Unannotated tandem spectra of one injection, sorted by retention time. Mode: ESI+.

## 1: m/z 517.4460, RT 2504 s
251.1973 2
331.3565 1
363.3380 14
405.3354 100
406.0220 7
445.4681 4
457.3702 1
461.3598 1
499.5168 5
500.4906 2
502.5114 12

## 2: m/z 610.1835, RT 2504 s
149.0444 15
167.0549 5
221.0835 24
225.0420 2
239.0939 16
266.9981 3
268.9778 1
281.0504 12
285.0087 29
299.0609 22
326.9643 1
344.9753 5
355.0687 100
359.0276 1
373.0792 2
400.9836 11
415.0353 10
418.9943 8
489.0543 3

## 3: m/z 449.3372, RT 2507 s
97.0650 3
109.0773 3
123.0261 6
205.0093 3
221.1563 4
281.3155 3
290.2944 4
305.2946 3
307.2086 4
309.3433 4
361.3099 6
375.4478 7
387.4280 7
389.4302 8
391.3960 11
393.2785 9
403.3878 4
413.4292 17
417.4284 4
431.3904 100
432.3483 13
433.1964 11

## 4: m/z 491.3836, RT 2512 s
123.1216 4
165.1391 3
365.3980 4
371.0835 4
377.3824 4
393.3693 4
403.1883 9
407.2616 4
417.2705 7
430.7703 4
431.4230 18
433.4713 19
434.5062 7
435.5061 5
445.4048 7
447.4001 5
455.3691 5
456.3479 3
459.4566 4
473.4590 100
474.3036 8
483.0485 7

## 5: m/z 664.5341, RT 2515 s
184.0674 2
199.1444 4
227.1698 100
228.0259 2
255.2044 9
359.4267 2
606.7003 1
608.3608 5
629.5920 5
646.6293 8
647.6035 12
664.5330 10

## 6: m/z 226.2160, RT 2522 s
86.0776 14
112.1184 3
122.1044 4
126.0468 1
136.1737 1
141.1599 17
150.1861 17
165.1497 2
166.0792 40
167.1653 100
168.1509 14
169.1812 3
180.1865 2
181.2307 1
183.1172 2
184.1389 2
197.2225 1
199.0236 1
208.1354 27
209.1485 8
209.9467 2

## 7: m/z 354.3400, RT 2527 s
103.0750 3
111.0995 1
175.1566 1
267.0776 3
277.2735 2
284.3449 1
294.2987 1
295.3160 18
296.3258 100
297.1477 3
304.3476 2
310.3827 1
312.3761 2
319.3635 1
322.3586 15
336.3020 9
337.2686 4

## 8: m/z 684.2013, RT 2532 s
149.0443 27
167.0547 9
184.0727 11
221.0833 31
223.0626 5
225.0420 31
239.0939 19
264.2664 2
281.0506 11
285.0087 21
295.1016 2
299.0609 15
341.0167 48
355.0685 56
359.0273 100
400.9830 10
415.0320 2
418.9924 6
429.0875 33
475.0019 5
489.0557 2
559.4858 2

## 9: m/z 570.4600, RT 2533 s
95.0853 2
101.0231 1
102.0910 6
103.0942 1
123.1165 48
124.1198 21
125.1229 2
311.2932 10
312.2966 17
313.2997 6
328.3201 2
329.3232 4
330.3240 1
368.3510 47
369.3544 100
370.3572 47
394.3663 2
395.3699 5
396.3717 3
451.4320 1
570.4606 14

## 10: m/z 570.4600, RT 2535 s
123.1631 2
241.2365 1
311.3666 2
328.3522 3
368.4167 45
369.3958 100
370.3637 35
371.4200 2
395.3857 2
451.5183 3
452.5552 1
552.4419 2
553.5549 3

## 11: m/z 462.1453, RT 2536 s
322.2994 1
362.3526 2
377.1963 3
385.1945 2
402.3635 3
403.1941 2
404.4188 2
405.3742 3
406.3910 1
416.4905 1
417.8550 1
426.4913 2
427.3404 2
429.4196 1
443.4269 10
445.0801 100

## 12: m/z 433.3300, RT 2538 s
85.0974 26
99.1134 13
127.0813 54
141.0920 58
149.0487 7
167.1353 1
209.0006 1
211.0339 2
274.0211 5
275.1470 93
289.1190 100
289.7867 4
293.1647 23
307.2189 20
315.3665 2
319.0808 3
320.9686 17
322.9615 9
349.3593 1
377.4464 2
415.3950 12
416.3711 4

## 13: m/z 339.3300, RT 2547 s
97.1293 2
109.0895 2
137.1269 2
151.0894 2
181.0218 2
199.1730 3
207.2258 2
209.1680 2
219.2571 2
227.2053 2
241.2095 5
247.3001 5
255.3050 3
265.2395 6
269.3307 2
279.2282 4
283.2941 4
293.2691 4
303.3297 25
304.3474 4
321.3544 100
322.3663 7

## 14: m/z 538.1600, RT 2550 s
149.0442 96
150.0429 10
151.0408 25
167.0547 32
169.0513 6
221.0831 13
223.0639 11
225.0439 11
239.0930 7
281.0499 51
282.0505 20
283.0471 51
299.0605 81
300.0609 39
301.0577 100
328.9605 7
343.0142 6
344.9749 18
345.9748 10
346.9726 44
361.0244 17
417.0327 32

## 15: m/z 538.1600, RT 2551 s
281.0283 7
282.1145 5
283.0125 10
301.1810 1
477.4146 2
478.5243 1
480.5056 1
503.4518 1
504.3593 2
505.1367 33
519.5171 3
521.1215 100
521.8657 4

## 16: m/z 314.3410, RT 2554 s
296.3306 26
297.2685 1
314.3398 100

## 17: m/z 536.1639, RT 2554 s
104.1069 3
147.0651 2
149.0444 49
167.0550 15
184.0730 1
221.0836 9
223.0629 9
225.0422 4
239.0941 7
281.0504 56
283.0295 1
297.0820 1
299.0610 100
326.9645 5
341.0170 7
344.9753 21
355.0688 2
359.0277 16
415.0353 44
503.1060 3

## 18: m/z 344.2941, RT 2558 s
284.0694 12
285.0040 4
286.2558 4
299.2643 4
314.1580 4
325.3232 6
326.2047 29
327.2045 100
328.0361 6

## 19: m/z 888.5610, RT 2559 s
227.1678 64
255.2194 95
256.0078 37
283.1775 32
509.2689 31
586.2477 30
622.8057 48
727.5151 41
738.3354 33
804.0686 29
805.1987 30
812.6664 47
814.6039 100
815.6740 55
818.7452 29
829.0952 80
830.3479 68
856.8658 38
858.6095 32
870.7665 100
871.8047 39
880.1653 44

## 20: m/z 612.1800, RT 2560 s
149.0440 15
221.0831 21
222.0834 6
223.0793 10
239.0934 12
241.0907 6
255.2307 5
281.0498 7
283.0469 6
285.0082 9
287.0055 9
299.0604 14
300.0604 6
301.0573 9
325.2728 8
355.0682 65
356.0688 38
357.0660 100
402.9804 9
417.0330 13
420.9915 6
491.0518 7

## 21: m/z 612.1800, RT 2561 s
221.0777 5
222.0875 2
269.1997 3
281.1245 4
282.1695 2
283.2043 4
325.3166 34
326.2894 9
328.2455 2
355.1141 52
356.0885 37
357.1021 100
358.1846 2
371.1271 3
372.2386 2
373.2123 5
379.3911 2
552.3490 2
579.2889 10
593.6649 5
594.5776 8
595.3634 9

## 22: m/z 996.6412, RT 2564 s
282.2894 20
309.3388 32
357.1235 29
388.4472 22
473.2432 30
515.1818 29
531.8940 18
548.8569 19
588.4363 19
589.4430 27
605.1165 27
640.3317 52
784.4631 18
810.6464 26
856.8380 35
911.6931 100
920.7852 23
922.6522 39
938.6998 21
951.0378 26
978.7047 59
979.6658 65

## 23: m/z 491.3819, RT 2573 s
123.0848 3
165.1183 3
191.1841 5
239.2039 3
271.2386 3
341.2073 3
361.4360 5
371.2902 3
379.2746 5
391.4486 3
407.1729 3
417.4355 5
419.1726 4
431.3595 26
432.5156 5
433.3863 12
434.4430 10
435.3394 3
455.5589 11
473.4637 100
474.3925 12
483.2903 9

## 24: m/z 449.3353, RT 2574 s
109.0902 4
141.1668 3
151.1602 4
179.2065 5
247.1167 4
290.3022 3
291.3378 5
333.3249 3
347.3347 3
361.3768 3
375.3979 3
389.4091 9
391.3589 8
392.4187 4
393.3853 9
405.3927 5
407.4809 4
417.4233 4
419.7993 4
431.4485 100
432.2804 11
433.2292 9

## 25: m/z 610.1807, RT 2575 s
149.0443 44
167.0549 14
221.0833 50
225.0421 8
227.1996 22
228.2027 4
239.0939 35
255.2310 10
266.9979 11
268.9769 3
281.0502 26
283.2622 19
284.2654 5
285.0087 96
299.0607 49
326.9655 2
344.9750 16
355.0685 100
359.0274 3
400.9834 24
415.0341 7
418.9939 18

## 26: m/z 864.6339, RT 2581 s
227.1607 73
255.2177 100
256.0280 1
387.3954 1
463.2676 20
464.1912 1
487.4367 2
509.2624 52
510.2811 1
515.5198 4
531.4412 2
559.5516 2
593.3276 2
637.5789 1
763.4377 1
777.6235 2
779.4873 1
804.8407 1
805.6799 4
846.7732 10
847.6958 43

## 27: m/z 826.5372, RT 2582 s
183.9835 66
488.3270 17
548.4875 11
627.6021 13
641.7261 29
646.6023 12
686.7053 14
703.7273 14
721.1880 11
726.7397 11
738.4713 24
739.6973 39
741.0352 21
741.7610 25
752.8934 14
765.7217 11
767.3799 13
768.6249 13
790.7261 12
795.0385 12
808.6797 100
809.6420 21

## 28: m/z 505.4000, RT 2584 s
281.1781 8
283.1609 8
293.3119 3
363.3784 4
389.4286 3
393.4460 3
404.4601 4
405.4930 4
407.4203 26
416.9450 4
427.4174 4
443.5176 5
446.6887 3
447.4638 8
449.2990 12
459.4946 11
460.5652 8
469.4889 11
473.4867 5
487.5373 100
488.5398 10
496.8101 17

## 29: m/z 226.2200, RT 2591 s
100.0440 16
113.1402 2
123.1432 6
125.0107 2
127.0581 1
141.1584 13
142.0845 2
150.1502 26
152.1462 3
154.0603 3
165.1102 3
166.0927 55
167.1378 100
168.1380 7
173.1458 1
180.0730 2
184.1618 9
193.0156 2
208.1223 42
209.1666 15
210.0108 2
226.2196 3

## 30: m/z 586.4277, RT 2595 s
311.2757 9
367.3322 8
378.7026 9
393.7315 9
446.3664 8
455.3560 15
474.5075 11
485.2206 12
498.4508 11
501.4696 9
510.4400 17
526.4258 28
527.3745 37
528.5054 16
529.6356 10
530.3937 8
544.4719 11
551.5547 18
554.5931 8
556.3433 9
568.5330 94
569.5123 100

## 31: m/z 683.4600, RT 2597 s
341.0761 13
429.1029 100
507.9016 12
535.4494 10
551.3868 19
552.7372 16
558.7231 12
563.4995 15
585.4883 11
599.5126 16
623.4957 32
624.6807 37
625.6350 32
627.9567 12
639.4683 27
647.4659 16
652.8645 12
661.9022 14
664.9973 16
665.6862 68
666.6228 26
675.0016 19

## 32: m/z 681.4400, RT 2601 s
184.1119 17
363.1241 15
451.4519 15
499.3404 14
503.1423 12
549.5128 14
556.5979 78
557.5947 79
569.6349 15
587.5471 13
607.5950 17
621.3152 30
622.1893 18
623.6516 28
625.4720 22
628.5048 18
633.9659 15
637.5775 17
646.5433 24
663.3677 100
664.6131 47
673.1851 14

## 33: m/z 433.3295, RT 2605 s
85.1062 21
99.0765 11
125.1286 2
127.0807 46
141.1015 67
148.9818 13
195.1469 4
210.9363 1
275.1212 99
275.9724 1
289.1037 100
293.2454 15
307.1482 17
311.1925 1
315.2521 2
318.9969 2
321.0129 17
322.0289 1
322.9340 10
375.4290 2
415.4059 13
416.3521 6

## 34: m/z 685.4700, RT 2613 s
149.0444 30
167.0553 9
184.0723 11
221.0833 39
222.0842 23
225.0420 41
226.0421 13
239.0939 30
240.0950 10
281.0521 11
285.0086 16
299.0607 19
300.0598 13
341.0166 47
342.0169 48
355.0687 67
356.0690 84
359.0274 99
360.0277 93
401.9813 9
429.0869 55
430.0875 100

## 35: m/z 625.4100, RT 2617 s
171.1594 2
201.1983 3
215.1494 2
231.1913 2
251.1552 8
341.2155 8
345.4188 2
387.2562 9
411.3416 7
413.3591 2
503.4673 7
513.4532 4
515.4077 29
517.4565 34
523.6298 2
533.3926 36
551.5160 2
567.0760 2
568.4457 5
569.4767 20
607.4962 100
608.5361 4

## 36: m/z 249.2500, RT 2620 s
118.1097 29
123.1388 1
132.0844 100
179.2036 1
189.1323 1
191.1311 2
231.1745 12
232.2690 1

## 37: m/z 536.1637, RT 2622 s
104.1069 1
147.0648 2
149.0444 47
167.0549 16
221.0834 10
223.0627 9
225.0420 3
239.0938 6
281.0503 56
283.0287 1
299.0608 100
326.9646 4
341.0169 7
344.9751 22
355.0688 2
359.0274 15
415.0352 44
503.1053 3

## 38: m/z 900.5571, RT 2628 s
281.2825 19
485.3031 32
549.4868 24
574.3306 20
645.6353 18
709.5612 20
715.8773 23
750.6298 52
780.7456 20
795.1101 18
799.6235 28
813.7299 67
814.6139 18
815.6655 53
816.5759 33
827.7742 26
840.6290 24
856.8781 37
864.6554 30
865.7897 22
882.8895 100
883.9070 60

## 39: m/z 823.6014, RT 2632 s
102.0911 1
123.1165 14
166.1584 2
184.0724 4
202.1064 13
283.2625 5
284.1844 17
324.2157 4
340.3200 100
366.3352 5
367.2614 1
402.2110 9
422.3980 3
524.3176 1
583.4689 2
623.4966 29
649.5135 2
705.5753 3
823.6011 35

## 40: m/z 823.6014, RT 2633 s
202.0517 3
283.3035 8
284.2271 18
340.3298 61
341.1956 2
366.3413 5
367.4160 2
402.2536 17
485.3685 2
524.4536 1
540.6334 2
567.4432 10
583.6667 6
623.5663 100
624.3156 4
649.5675 3
705.6635 22
723.7579 18
763.5325 2
764.6395 3
787.6865 1
805.7290 7

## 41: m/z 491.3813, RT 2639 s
123.1049 4
179.0032 6
271.2099 4
309.3034 5
349.4025 4
359.1736 4
391.4413 4
403.1654 8
417.3243 6
419.4956 3
431.4534 24
432.4866 7
433.3373 8
435.2110 5
445.4954 3
447.5291 4
455.5424 13
459.3492 5
463.4844 4
473.4388 100
474.4084 12
482.9937 8

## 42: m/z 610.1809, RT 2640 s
149.0443 16
167.0548 5
221.0834 25
225.0415 3
239.0939 17
266.9981 3
281.0501 12
285.0087 28
299.0608 22
344.9749 5
355.0685 100
359.0285 1
373.0794 2
400.9830 10
415.0349 9
418.9940 7
489.0528 3

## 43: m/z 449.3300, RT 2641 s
141.1459 20
142.1386 12
179.1960 3
221.2323 4
233.2162 3
263.2853 4
289.1753 8
290.1497 10
291.1823 17
307.2262 8
308.2501 18
309.2596 21
375.3008 6
389.3330 6
391.4463 14
393.3950 6
403.4946 4
413.4235 6
421.5045 4
431.4498 100
432.4726 9
433.3015 8

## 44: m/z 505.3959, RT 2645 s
223.1980 4
281.1548 16
283.1303 12
299.3246 5
301.2321 4
315.1643 4
373.4069 4
379.3870 4
403.4749 3
407.3892 8
409.3482 4
417.2413 4
431.4332 9
445.5421 18
447.4731 7
449.4776 6
459.6588 4
461.5171 5
487.5000 100
488.5656 5
489.2585 6
497.0800 11

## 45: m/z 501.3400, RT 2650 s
95.0852 1
107.0853 1
109.1007 2
112.0879 1
122.1085 2
123.1164 10
125.0957 2
333.1600 12
352.3929 1
356.3870 3
389.2227 100
445.2846 31
482.4926 2
501.3464 6

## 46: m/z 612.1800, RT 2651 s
149.0442 13
221.0833 20
222.0837 5
223.0793 9
239.0936 13
240.0936 5
241.0913 7
281.0500 8
283.0472 7
285.0084 11
286.0091 4
287.0052 8
299.0603 15
300.0616 7
301.0580 10
355.0684 69
356.0691 39
357.0660 100
402.9806 8
417.0331 14
420.9916 6
491.0509 5

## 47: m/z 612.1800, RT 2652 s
221.1303 4
223.0857 3
267.1004 3
269.0887 2
281.1071 7
283.1626 4
297.0502 3
325.3740 4
326.3716 2
355.1275 64
356.1212 35
357.1425 100
357.7625 5
371.1212 4
373.1473 7
491.1918 2
552.4821 3
554.4491 3
579.1619 10
593.7524 2
594.5671 9
595.3806 19

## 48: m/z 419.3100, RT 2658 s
127.1198 50
149.0592 24
179.0252 2
197.1777 2
261.2042 6
275.1498 100
279.3152 2
289.2813 7
293.2103 40
301.3653 2
313.7475 3
345.2567 6
347.3411 3
359.2647 4
361.3290 11
362.3875 3
363.3790 5
373.4402 4
383.4478 5
387.4531 2
401.4044 52
402.4438 11

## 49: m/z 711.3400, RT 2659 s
184.0582 2
337.3001 2
570.6362 1
613.6230 2
627.3607 1
635.5818 1
651.5104 4
652.8098 2
653.6135 2
667.5438 1
692.5370 3
693.7200 21
694.4033 100
695.3038 2

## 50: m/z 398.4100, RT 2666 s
95.1141 5
102.0913 9
109.1008 6
128.0303 5
155.8188 6
160.8820 6
183.1256 6
212.0823 5
213.0527 8
338.3411 7
368.3894 21
380.3874 100

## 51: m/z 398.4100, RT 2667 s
113.1169 5
199.2148 13
227.1983 5
267.2266 7
297.1253 7
299.1586 75
300.1967 4
329.1720 3
338.3513 8
339.2495 5
340.3663 4
342.3954 5
351.3321 5
352.4085 8
356.3730 3
362.3739 5
363.3657 11
366.4453 6
368.4478 13
380.4299 100
381.3686 65
382.1310 4

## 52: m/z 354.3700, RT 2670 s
103.0471 18
111.1342 6
138.9796 6
153.1432 6
175.0734 15
181.1660 6
211.1484 10
223.0631 7
265.2083 7
267.2010 55
268.2471 18
285.2789 8
286.2730 12
294.2157 14
295.2041 13
308.2112 25
312.3692 33
318.3506 22
322.3869 17
325.1932 7
336.2905 100
337.2897 51

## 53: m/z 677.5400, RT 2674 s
124.9994 3
184.0727 100
185.0762 28
186.0769 12

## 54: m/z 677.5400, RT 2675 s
184.0790 100
185.0660 31
186.0670 16
555.4742 6
556.8091 1
589.5272 1
617.6016 3
618.6426 1
619.5396 2
621.5300 4
641.5695 1
659.6213 25
660.6654 1

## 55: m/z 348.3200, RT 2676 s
109.1304 12
111.0736 4
137.1326 5
150.0291 6
188.1333 5
249.2233 8
255.0471 4
266.2452 7
267.2775 5
271.1587 17
277.2259 4
285.1077 7
286.2295 6
288.2225 5
291.2527 5
304.2466 5
305.2126 10
306.3510 6
307.3621 6
313.2137 47
330.3196 59
331.2606 100

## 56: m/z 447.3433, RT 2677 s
85.0669 26
99.1273 22
141.0632 93
141.8842 1
149.1134 7
167.1389 4
288.2693 10
289.1537 80
289.9328 1
305.7327 3
307.2075 100
307.8807 2
429.5219 1
431.0995 3

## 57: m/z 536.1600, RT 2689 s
104.1067 1
147.0650 2
149.0444 60
167.0549 18
221.0835 11
223.0627 8
225.0420 7
239.0941 7
281.0503 57
283.0291 2
285.0087 1
299.0609 100
324.9847 1
326.9644 6
341.0167 7
344.9751 32
355.0682 3
359.0274 14
399.0029 1
415.0352 18

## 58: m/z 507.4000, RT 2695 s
197.2295 3
223.2324 3
225.1590 4
253.1577 3
325.3416 3
395.2863 3
403.2665 3
407.4548 3
409.4233 4
419.3811 4
445.5096 4
447.3625 13
448.5291 15
449.4807 4
451.4977 3
460.7587 4
471.5357 19
475.5174 3
477.5622 5
489.5324 100
490.4651 7
499.4149 3

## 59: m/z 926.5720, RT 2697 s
287.1140 44
614.3365 29
630.5808 30
637.5571 21
664.6297 19
666.7585 32
698.5304 32
756.8505 17
776.6881 100
841.7262 80
852.5212 27
868.7997 40
869.6888 19
894.6342 20
895.6949 20
897.7228 17
905.5428 35
908.6758 74
909.7534 87
913.4962 26
914.8157 29
918.5051 20

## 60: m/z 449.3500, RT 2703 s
85.0810 26
99.1034 21
109.0604 5
123.0633 8
141.0829 86
142.0863 77
143.0717 19
149.0245 5
289.1445 39
290.1627 88
291.1392 83
307.1126 14
308.1859 58
309.2030 77
389.3151 7
391.3986 24
403.4264 4
407.4980 5
413.3837 7
431.4324 100
432.3362 8
433.1165 12

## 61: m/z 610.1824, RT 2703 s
149.0443 17
167.0548 6
221.0833 27
225.0421 3
239.0939 16
266.9981 3
281.0501 13
285.0085 33
299.0607 23
339.0386 1
344.9750 6
355.0685 100
359.0264 1
373.0789 3
400.9834 12
415.0349 10
418.9936 9
489.0541 2

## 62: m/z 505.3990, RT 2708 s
121.1087 4
210.7697 5
276.7904 4
280.9888 5
365.3150 7
366.4057 6
384.9990 6
387.1980 5
403.3887 10
416.3381 6
429.2038 7
431.3470 5
447.3796 14
457.7313 12
459.2516 11
463.5070 13
469.5001 12
473.7718 5
487.5492 100
488.5050 22
489.4353 4
497.0458 6

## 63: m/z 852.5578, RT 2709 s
184.0854 40
287.0945 11
509.2852 5
640.5769 5
667.7175 16
698.7601 6
751.7502 6
765.6057 100
766.5991 9
767.6234 5
789.3718 7
792.7290 7
793.6467 13
794.6285 6
799.6035 5
801.2742 6
816.6344 10
817.9958 9
818.8885 9
820.7122 6
834.7164 48
835.7709 11

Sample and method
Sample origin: Homo sapiens
MS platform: LTQ Orbitrap Velos
Study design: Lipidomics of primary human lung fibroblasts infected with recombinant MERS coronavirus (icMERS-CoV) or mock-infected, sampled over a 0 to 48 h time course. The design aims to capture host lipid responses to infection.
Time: 36 h
Treatment: icMERS-CoV infection
Method: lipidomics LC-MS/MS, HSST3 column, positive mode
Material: primary lung fibroblasts
Study: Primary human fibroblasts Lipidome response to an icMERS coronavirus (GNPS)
